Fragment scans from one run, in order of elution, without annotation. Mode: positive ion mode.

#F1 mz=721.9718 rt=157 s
57.0718, 16; 87.0460, 7; 89.0618, 55; 131.0678, 33; 134.0881, 8; 165.0922, 19; 177.1101, 29; 209.1106, 21; 219.1281, 16; 233.1922, 100; 277.2179, 73; 334.2881, 53; 415.2650, 15; 648.4484, 56; 661.2794, 94; 704.5087, 39

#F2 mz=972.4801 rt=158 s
525.1824, 3; 581.2429, 17; 637.3062, 100; 638.3081, 4; 654.3337, 23; 972.4804, 13

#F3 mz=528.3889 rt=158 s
57.0708, 1; 73.0301, 1; 89.0618, 1; 121.0639, 3; 133.0863, 3; 147.0772, 1; 165.0888, 3; 177.1139, 1; 177.1323, 1; 191.1094, 1; 209.1168, 2; 221.1524, 2; 233.1928, 1; 265.1829, 1; 315.1783, 20; 333.2720, 1; 343.1712, 3; 371.2437, 12; 399.2390, 2; 427.3042, 7; 455.2978, 1; 455.3062, 1; 483.3682, 1; 526.7101, 1; 528.3892, 100

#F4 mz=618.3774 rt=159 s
57.0710, 13; 73.0298, 10; 88.0763, 43; 88.1135, 86; 119.0838, 18; 131.0763, 10; 133.0636, 13; 133.0819, 17; 147.0736, 11; 165.0890, 11; 175.0999, 12; 177.1136, 9; 231.0982, 9; 247.2057, 100; 263.1248, 35; 263.1447, 19; 277.2141, 19; 278.2208, 10; 355.1943, 17; 397.2014, 17; 477.3739, 10; 497.2962, 13; 531.2592, 68; 531.2853, 54; 552.8763, 52; 553.3719, 27; 600.4458, 14; 601.4406, 7

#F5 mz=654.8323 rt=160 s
337.0243, 6; 393.0865, 6; 469.1173, 4; 525.1804, 18; 581.2429, 64; 582.2452, 4; 637.3051, 100; 638.3104, 13

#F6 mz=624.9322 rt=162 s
57.0718, 4; 87.0460, 5; 89.0623, 5; 103.0434, 5; 121.0657, 6; 133.0834, 17; 147.0840, 14; 149.0910, 7; 165.0898, 9; 175.0986, 5; 177.1129, 6; 191.1075, 3; 233.1915, 3; 233.2008, 10; 234.1868, 16; 235.1237, 3; 259.2202, 5; 277.2167, 11; 278.2206, 20; 353.2225, 6; 498.3430, 8; 503.7819, 5; 504.2984, 5; 559.8488, 8; 559.8588, 13; 560.3545, 20; 616.4214, 6; 624.9343, 100

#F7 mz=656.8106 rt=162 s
339.0291, 2; 470.1302, 3; 526.1761, 5; 527.1698, 3; 527.1928, 6; 581.2390, 4; 582.2487, 10; 583.2479, 32; 637.3049, 6; 638.3043, 4; 639.3099, 100; 640.3061, 6

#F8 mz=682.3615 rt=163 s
413.2619, 2; 581.2352, 4; 581.2593, 3; 637.2961, 18; 682.3621, 100

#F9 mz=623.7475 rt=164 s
57.0714, 2; 89.0595, 1; 119.0516, 3; 121.0643, 4; 147.0841, 1; 209.1195, 3; 233.1909, 5; 277.2155, 8; 277.2264, 2; 606.4125, 9; 606.4360, 12; 621.7744, 6; 623.7442, 100

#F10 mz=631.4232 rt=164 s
83.0881, 3; 100.1135, 19; 101.1153, 4; 119.0854, 16; 120.0895, 6; 133.0639, 3; 236.1530, 2; 263.1267, 7; 264.1298, 3; 307.1209, 4; 308.1200, 3; 397.2016, 4; 398.2047, 7; 411.1805, 5; 531.2783, 21; 532.2802, 100; 629.3981, 3

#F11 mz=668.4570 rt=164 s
89.0595, 5; 133.0813, 1; 559.0735, 5; 668.4651, 100

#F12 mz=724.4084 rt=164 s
88.0761, 4; 88.1130, 11; 724.4080, 100

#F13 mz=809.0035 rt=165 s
131.0724, 1; 133.0837, 1; 147.0610, 1; 147.0807, 1; 149.0997, 1; 175.0945, 1; 191.1028, 1; 233.1946, 2; 247.2044, 2; 273.2221, 1; 277.2184, 3; 293.1211, 3; 303.2359, 3; 330.7182, 1; 515.2133, 3; 735.4443, 2; 791.5532, 1; 809.0096, 100

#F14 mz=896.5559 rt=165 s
73.0263, 1; 89.0635, 1; 133.0837, 2; 151.0769, 2; 165.0856, 1; 177.1098, 2; 189.0819, 1; 249.0999, 1; 277.2208, 4; 376.3328, 3; 878.6116, 1; 879.6349, 13; 893.6846, 3; 893.7858, 3; 896.5592, 100

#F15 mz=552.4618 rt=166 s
57.0736, 8; 89.0613, 8; 90.0612, 2; 100.1146, 13; 119.0903, 4; 121.0623, 5; 131.0677, 4; 133.0873, 10; 149.0929, 2; 177.1156, 1; 209.1125, 7; 233.1931, 5; 271.1578, 1; 277.2120, 6; 291.1839, 1; 325.2239, 1; 337.1584, 5; 486.8253, 2; 487.3346, 8; 487.8239, 8; 526.3397, 10; 534.8640, 2; 535.2869, 15; 543.8875, 13; 552.4571, 100

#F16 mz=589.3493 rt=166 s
59.0634, 100; 119.0841, 4; 121.0645, 4; 133.0859, 4; 233.1858, 6; 277.2091, 9; 293.1194, 4; 531.3038, 7; 571.8765, 5; 572.4072, 4; 576.4158, 4

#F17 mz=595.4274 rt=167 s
57.0740, 1; 87.0505, 1; 89.0580, 2; 119.0872, 1; 121.0637, 3; 131.0790, 1; 133.0852, 5; 134.0896, 1; 147.0813, 1; 165.0910, 2; 177.1130, 3; 209.1196, 1; 233.1964, 5; 234.1920, 3; 261.2275, 1; 277.2141, 7; 278.2132, 3; 303.2290, 2; 343.2082, 2; 427.3055, 2; 474.7881, 2; 474.7984, 3; 485.3063, 3; 530.8567, 11; 585.0362, 2; 586.9113, 4; 595.4293, 100

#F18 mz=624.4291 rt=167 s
57.0789, 1; 87.0413, 1; 89.0583, 2; 103.0421, 2; 121.0653, 1; 133.0916, 4; 147.0800, 2; 149.1059, 2; 163.1009, 2; 175.0959, 3; 175.1049, 3; 177.1074, 2; 177.1193, 2; 221.1451, 1; 228.1286, 1; 233.1848, 3; 277.2109, 5; 389.3380, 4; 503.7924, 7; 559.8578, 20; 607.2471, 4; 615.9061, 3; 624.4307, 100

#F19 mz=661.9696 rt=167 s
89.0609, 4; 133.0854, 13; 148.0822, 3; 165.0902, 5; 175.0951, 8; 177.1145, 11; 221.1374, 10; 235.1348, 4; 308.2258, 5; 361.3126, 10; 362.3176, 17; 406.3368, 4; 447.2563, 9; 448.2711, 16; 503.3060, 8; 504.3087, 4; 504.3400, 5; 531.3591, 5; 532.3597, 15; 545.3652, 5; 546.3717, 33; 560.3810, 16; 574.3844, 3; 588.4122, 6; 597.8823, 3; 644.4813, 100; 653.9327, 7; 661.9730, 32

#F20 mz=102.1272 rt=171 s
53.0055, 1; 56.0605, 1; 60.0471, 52; 60.0827, 19; 74.0980, 2; 102.1296, 100

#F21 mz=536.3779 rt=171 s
57.0716, 2; 89.0612, 2; 103.0381, 2; 121.0663, 8; 131.0710, 7; 133.0851, 10; 147.0752, 1; 165.0890, 5; 175.1007, 4; 177.1161, 6; 233.1915, 8; 277.2142, 25; 321.2485, 6; 471.8015, 18; 527.8665, 12; 536.3759, 100

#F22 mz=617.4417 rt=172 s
89.0629, 6; 133.0872, 15; 149.0964, 8; 165.0914, 9; 263.2005, 11; 264.2126, 8; 277.2134, 12; 308.2354, 8; 362.3099, 6; 403.2281, 16; 404.2322, 22; 460.2991, 13; 487.3178, 9; 488.3363, 31; 496.8073, 12; 501.3474, 26; 502.3393, 19; 502.3600, 13; 515.3545, 7; 516.3694, 29; 544.3848, 13; 552.8726, 12; 558.1667, 6; 599.4493, 28; 600.4510, 100; 600.4816, 7; 608.9127, 9; 615.5148, 6

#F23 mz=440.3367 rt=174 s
57.0807, 2; 73.0281, 5; 73.0316, 3; 121.0666, 11; 165.0916, 7; 209.1164, 4; 227.1246, 25; 255.1219, 31; 311.1862, 6; 367.2541, 1; 440.3370, 100

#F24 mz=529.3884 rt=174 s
57.0726, 5; 89.0566, 2; 121.0658, 3; 133.0855, 7; 147.0839, 3; 163.1110, 1; 165.0936, 4; 177.1132, 3; 209.1191, 1; 233.1896, 2; 235.1379, 2; 277.2157, 5; 309.1823, 2; 315.1807, 3; 316.1894, 2; 353.2254, 1; 372.2460, 3; 389.3441, 3; 400.2484, 1; 400.2837, 2; 408.7490, 9; 409.2548, 2; 464.8141, 27; 465.3120, 2; 512.4020, 2; 517.2994, 1; 520.8794, 9; 529.3911, 100

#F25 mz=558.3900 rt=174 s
57.0738, 2; 89.0606, 5; 121.0619, 4; 131.0674, 2; 131.0868, 1; 133.0885, 3; 159.0805, 5; 177.1154, 4; 191.1017, 7; 203.1050, 36; 233.1919, 2; 237.1289, 2; 347.2994, 2; 357.0730, 2; 415.2705, 6; 429.2251, 11; 437.7525, 1; 437.7762, 5; 493.8170, 16; 497.3534, 2; 541.2477, 2; 541.2639, 12; 541.3552, 16; 541.3766, 4; 541.4045, 2; 549.8778, 18; 556.6151, 1; 558.3858, 100

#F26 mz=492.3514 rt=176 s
57.0725, 3; 133.0891, 4; 222.8067, 1; 222.9184, 4; 227.1972, 5; 371.7107, 2; 427.7863, 3; 483.8427, 11; 492.3450, 100

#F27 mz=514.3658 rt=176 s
57.0725, 6; 88.1159, 2; 89.0569, 1; 121.0649, 3; 131.0690, 2; 133.0849, 5; 177.1125, 2; 221.1586, 2; 235.1124, 2; 259.2107, 1; 277.2183, 4; 315.1941, 3; 329.1983, 1; 385.2776, 1; 393.7275, 7; 415.2078, 2; 429.1828, 4; 449.7873, 10; 497.3881, 6; 505.8513, 17; 514.3626, 100

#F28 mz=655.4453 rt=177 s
57.0754, 1; 133.0922, 1; 165.0896, 2; 175.0930, 2; 177.1143, 3; 193.1250, 1; 219.1800, 2; 393.0864, 1; 559.3811, 1; 581.2403, 3; 582.2291, 10; 582.2509, 11; 593.2179, 3; 638.3118, 37; 646.9271, 5; 655.4431, 100

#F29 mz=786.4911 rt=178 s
103.0437, 1; 133.0855, 4; 233.1881, 2; 259.2084, 1; 277.2230, 5; 321.2430, 2; 531.2639, 1; 769.4002, 2; 786.4962, 100

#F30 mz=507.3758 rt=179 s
57.0730, 7; 89.0626, 3; 113.1301, 1; 121.0662, 2; 133.0854, 4; 147.0839, 2; 149.0969, 3; 165.0901, 3; 175.0915, 1; 177.1132, 2; 209.1162, 1; 221.1438, 1; 233.1885, 1; 277.2195, 1; 386.7360, 7; 387.2339, 2; 389.3435, 3; 442.7993, 20; 443.2988, 4; 453.3299, 1; 485.2857, 2; 497.3515, 2; 498.8653, 7; 503.3113, 1; 507.3756, 100

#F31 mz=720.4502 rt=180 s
77.0365, 1; 89.0595, 2; 113.1301, 1; 121.0665, 1; 131.0687, 2; 133.0852, 1; 147.0625, 1; 147.0813, 2; 177.1087, 1; 191.0957, 1; 233.1889, 4; 247.2079, 1; 259.2055, 1; 277.2065, 1; 351.1421, 1; 376.3257, 2; 403.7530, 2; 457.2661, 2; 469.7915, 1; 476.7754, 1; 493.3118, 1; 591.4017, 3; 702.5001, 2; 702.5212, 3; 703.5320, 7; 718.1429, 1; 720.4550, 100

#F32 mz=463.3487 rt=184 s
57.0711, 7; 57.0754, 3; 89.0603, 5; 121.0637, 2; 133.0826, 14; 233.1974, 7; 261.2367, 4; 342.7090, 8; 398.7804, 8; 454.8474, 14; 463.3498, 100

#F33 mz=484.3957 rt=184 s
89.0619, 11; 121.0606, 3; 121.0676, 8; 165.0939, 22; 177.1172, 6; 209.1116, 10; 249.1873, 7; 271.1527, 89; 323.2185, 10; 323.2260, 4; 327.2130, 19; 341.2382, 2; 355.2536, 45; 369.2649, 28; 383.2590, 16; 383.2844, 24; 383.3058, 7; 411.3065, 11; 411.3151, 7; 411.3281, 10; 467.3215, 3; 467.3721, 100; 484.3958, 45

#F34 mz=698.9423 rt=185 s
57.0726, 3; 100.1104, 1; 103.0349, 1; 121.0620, 2; 121.0761, 2; 147.0674, 1; 147.0779, 1; 159.1208, 1; 161.0500, 3; 165.0927, 2; 175.0927, 2; 177.1156, 1; 179.1217, 1; 233.1931, 3; 277.1298, 1; 277.2143, 9; 303.2290, 3; 321.2438, 4; 355.1819, 2; 379.2427, 2; 442.7380, 1; 491.8006, 1; 634.3486, 3; 698.9428, 100

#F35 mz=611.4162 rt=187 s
57.0738, 2; 133.0900, 4; 147.0855, 1; 165.0925, 1; 175.0997, 2; 219.1739, 2; 277.2157, 11; 438.7577, 1; 602.9186, 4; 611.4131, 100

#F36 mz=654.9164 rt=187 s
57.0749, 3; 87.0456, 2; 100.1129, 5; 121.0649, 1; 133.0892, 2; 147.0684, 2; 161.0454, 3; 163.1055, 5; 165.0979, 8; 191.1082, 1; 233.1879, 3; 277.2124, 7; 335.2155, 10; 337.0294, 3; 353.1970, 2; 388.7209, 7; 461.2368, 5; 533.7767, 4; 581.2549, 2; 637.3095, 9; 637.3205, 3; 638.2906, 2; 654.9131, 100

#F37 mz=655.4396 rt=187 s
57.0722, 1; 87.0475, 1; 165.0919, 1; 233.1931, 4; 277.2110, 3; 526.1793, 3; 581.2362, 3; 582.2459, 8; 582.2689, 2; 638.3089, 55; 655.4330, 100

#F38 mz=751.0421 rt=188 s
57.0719, 16; 89.0615, 18; 121.0662, 28; 131.0697, 18; 133.0880, 22; 147.0809, 17; 163.1090, 17; 165.0917, 26; 177.1109, 26; 209.1163, 13; 233.1885, 69; 235.1239, 20; 259.2022, 22; 277.2155, 100; 278.2225, 14; 303.2286, 16; 319.2251, 16; 321.2416, 15; 418.7788, 12; 686.4225, 15; 742.4816, 21; 748.1218, 16

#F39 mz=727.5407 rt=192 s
309.2088, 26; 323.2299, 10; 383.2542, 9; 443.2711, 21; 607.4931, 5; 607.5187, 7; 667.5205, 100

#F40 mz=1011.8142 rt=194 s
133.0839, 3; 215.1510, 6; 309.2101, 11; 309.2179, 4; 383.2494, 12; 635.5032, 10; 667.5103, 100; 667.5356, 58; 727.5732, 14; 994.6932, 4; 1011.8157, 95

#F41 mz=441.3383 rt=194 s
133.0836, 8; 227.1312, 100; 228.1346, 65; 323.2230, 48; 326.2420, 96; 441.3343, 84

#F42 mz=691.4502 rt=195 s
57.0748, 1; 89.0604, 2; 113.1280, 1; 121.0664, 1; 133.0860, 1; 147.0813, 1; 165.0953, 4; 177.1123, 1; 177.1240, 1; 191.0985, 1; 205.0751, 2; 209.1171, 1; 233.1941, 5; 233.2119, 1; 259.2108, 1; 277.2206, 3; 278.2121, 1; 323.2598, 1; 352.7340, 1; 561.3943, 1; 562.3937, 3; 620.4426, 1; 626.8894, 1; 674.5234, 8; 691.4512, 100

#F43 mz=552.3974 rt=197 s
57.0720, 10; 87.0413, 2; 133.0774, 5; 165.0885, 6; 175.0937, 3; 233.1899, 9; 273.2234, 22; 315.1700, 2; 317.2520, 4; 321.2415, 9; 322.2326, 6; 381.2281, 7; 383.2880, 9; 467.3386, 13; 487.8213, 10; 532.3703, 3; 532.4094, 3; 543.8674, 21; 543.8842, 4; 552.3900, 100

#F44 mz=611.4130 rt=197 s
57.0719, 1; 89.0607, 1; 121.0769, 1; 133.0836, 3; 135.0786, 1; 147.0788, 1; 165.0939, 1; 179.1029, 3; 211.1339, 1; 227.1335, 1; 251.1391, 2; 277.2098, 2; 277.2286, 2; 303.2267, 1; 356.0578, 1; 546.8495, 5; 559.3875, 2; 602.9097, 14; 611.4161, 100

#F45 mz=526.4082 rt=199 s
165.0936, 7; 267.1241, 5; 285.1360, 68; 397.2604, 25; 526.4100, 100

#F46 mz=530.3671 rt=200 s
87.0423, 8; 121.0641, 14; 133.0844, 5; 161.0984, 17; 177.1125, 29; 205.1169, 25; 235.1380, 20; 273.2243, 43; 277.2213, 15; 447.2502, 37; 471.3349, 19; 521.8502, 100

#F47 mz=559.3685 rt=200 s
57.0773, 4; 131.0698, 1; 135.0455, 1; 179.0705, 5; 277.2095, 10; 291.1959, 2; 559.3699, 100

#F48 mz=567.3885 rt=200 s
57.0732, 1; 121.0637, 5; 133.0826, 1; 133.0915, 3; 135.0807, 1; 163.0705, 2; 163.1102, 1; 165.0902, 3; 173.0980, 2; 175.0981, 2; 175.1205, 2; 219.1780, 2; 233.1893, 3; 277.2213, 3; 453.7570, 3; 523.1777, 3; 549.8626, 8; 558.8734, 7; 567.3898, 100

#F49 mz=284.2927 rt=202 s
89.0667, 2; 267.1530, 11; 284.2962, 100

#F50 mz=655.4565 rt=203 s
277.2154, 2; 353.1877, 3; 393.0826, 2; 394.0984, 3; 582.2749, 6; 637.3280, 3; 638.3121, 100; 655.4578, 35

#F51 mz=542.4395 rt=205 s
57.0727, 1; 89.0622, 2; 119.0931, 1; 121.0670, 3; 133.0860, 4; 133.0910, 2; 147.0818, 2; 165.0913, 3; 177.1179, 3; 209.1155, 3; 233.1931, 1; 263.2011, 1; 291.2346, 1; 301.1735, 3; 307.2312, 2; 315.1804, 27; 413.2905, 33; 427.3091, 19; 441.3347, 2; 469.3547, 1; 507.3579, 2; 525.4062, 4; 525.4252, 14; 542.4431, 100

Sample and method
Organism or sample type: Rattus norvegicus
This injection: material: isolated skeletal muscle mitochondria (gastrocnemius); treatment: 10 minutes exercise; method: positive mode; strain: low capacity runner (LCR)
Data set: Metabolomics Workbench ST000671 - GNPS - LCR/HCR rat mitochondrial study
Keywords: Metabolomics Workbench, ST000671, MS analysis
